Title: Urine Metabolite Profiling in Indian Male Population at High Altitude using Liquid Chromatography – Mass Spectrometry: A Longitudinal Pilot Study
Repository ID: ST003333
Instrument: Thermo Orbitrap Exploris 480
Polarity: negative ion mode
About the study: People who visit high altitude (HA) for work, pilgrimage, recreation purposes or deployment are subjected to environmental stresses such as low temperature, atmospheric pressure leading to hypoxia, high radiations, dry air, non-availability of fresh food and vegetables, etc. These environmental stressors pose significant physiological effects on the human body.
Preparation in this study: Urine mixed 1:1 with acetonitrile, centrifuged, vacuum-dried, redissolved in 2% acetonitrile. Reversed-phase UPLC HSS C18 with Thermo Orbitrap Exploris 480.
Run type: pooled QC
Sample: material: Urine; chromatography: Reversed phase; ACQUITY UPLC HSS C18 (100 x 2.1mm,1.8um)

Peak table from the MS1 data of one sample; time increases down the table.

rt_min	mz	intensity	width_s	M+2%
9.46	201.8013	1.5e7	114	-
9.48	187.0970	8.3e6	10	-
9.48	155.8651	5.9e6	12	-
9.49	201.1125	8.8e6	22	-
9.49	159.0658	7.3e6	10	-
9.49	126.0306	5.3e6	8	-
9.49	199.0968	4.3e6	7	-
9.49	219.8446	2.4e6	63	-
9.49	205.8389	2.3e6	60	-
9.51	198.8077	3.7e6	55	-
9.53	134.0608	5.9e6	15	-
9.56	116.9283	4.1e6	12	-
9.62	100.9335	7.5e6	13	-
9.62	116.9283	6.3e6	8	-
9.62	136.8913	5.1e6	11	-
9.64	171.0657	3.9e6	12	-
9.66	187.0970	7.6e6	18	-
9.69	135.8944	2.5e6	13	-
9.70	159.0658	6.3e6	17	-
9.70	212.9785	4.1e6	81	-
9.70	154.8683	2.2e6	22	-
9.72	404.0551	9.6e6	27	95
9.72	157.8622	2.2e6	22	-
9.72	194.0453	2.2e6	27	-
9.74	153.8682	1.9e7	17	-
9.74	155.8652	1.2e7	17	-
9.74	408.0491	3.0e6	27	-
9.74	174.8390	2.8e6	25	-
9.75	128.0351	9.9e6	12	-
9.75	172.8419	2.7e6	12	-
9.77	115.9205	4.5e6	7	-
9.80	155.8652	1.2e7	4	-
9.80	168.9888	1.1e7	10	-
9.82	136.8913	1.6e7	11	-
9.82	179.0537	6.4e6	9	-
9.82	187.0065	3.0e6	21	-
9.83	135.8944	9.7e6	8	-
9.85	132.8999	4.8e6	5	-
9.87	187.0065	8.5e6	5	-
9.87	490.1097	8.0e6	5	92
9.87	365.2452	4.2e6	4	-
9.87	466.1335	3.5e6	5	62
9.87	162.8417	2.4e6	29	-
9.87	164.8389	2.3e6	24	-
9.87	172.9908	2.2e6	8	-
9.88	116.9283	7.4e6	23	-
9.88	204.9805	3.6e6	6	-
9.88	137.8915	3.3e6	10	-
9.88	167.8362	3.0e6	10	-
9.88	196.8108	2.6e6	98	-
9.93	212.9785	5.8e6	16	-
9.95	128.0351	6.3e6	10	-
9.95	159.0658	3.3e6	14	-
9.95	372.1417	2.5e6	10	-
9.96	174.8390	2.7e6	23	-
9.96	172.8419	2.6e6	23	-
9.96	157.8621	2.5e6	21	-
9.96	154.8683	2.4e6	6	-
9.98	134.0609	3.0e6	7	-
9.99	404.0551	6.8e6	8	100
9.99	144.9230	3.9e6	4	-
9.99	172.8425	2.7e6	5	-
9.99	126.0306	2.6e6	16	-
9.99	408.0491	2.5e6	7	17
10.01	396.2166	5.7e6	4	-
10.01	362.1129	2.6e6	10	-
10.03	115.9205	9.2e6	10	-
10.03	119.0348	3.0e6	19	-
10.06	168.9888	1.7e7	12	-
10.06	212.9785	6.9e6	15	-
10.06	128.0350	5.0e6	5	-
10.08	355.1569	6.9e6	5	-
10.08	374.1308	4.4e6	6	37
10.08	416.0730	3.6e6	5	98
10.08	112.9854	2.3e6	26	-
10.11	155.8652	1.4e7	17	-
10.11	154.8683	2.6e6	13	-
10.12	204.9805	2.7e6	14	-
10.12	134.0609	2.5e6	37	-
10.14	116.9283	6.4e6	22	-
10.14	372.1417	2.5e6	7	-
10.16	115.9205	1.0e7	16	-
10.16	404.0551	5.3e6	6	106
10.17	101.9336	2.5e6	16	-
10.21	135.8945	6.0e6	9	-
10.22	168.9888	1.6e7	8	-
10.22	155.8652	1.1e7	4	-
10.25	112.9854	2.3e6	9	-
10.27	167.8362	2.9e6	13	-
10.30	187.0065	1.4e7	4	4
10.30	135.8945	9.5e6	7	33
10.30	518.1409	6.5e6	5	86
10.30	132.8999	4.5e6	5	-
10.30	212.0016	4.4e6	29	8
10.30	218.9962	3.0e6	6	-
10.30	169.8331	3.0e6	10	-
10.30	325.1833	2.4e6	35	-
10.32	457.2248	1.6e7	4	4
10.32	393.2764	8.6e6	4	30
10.32	204.9805	7.5e6	12	-
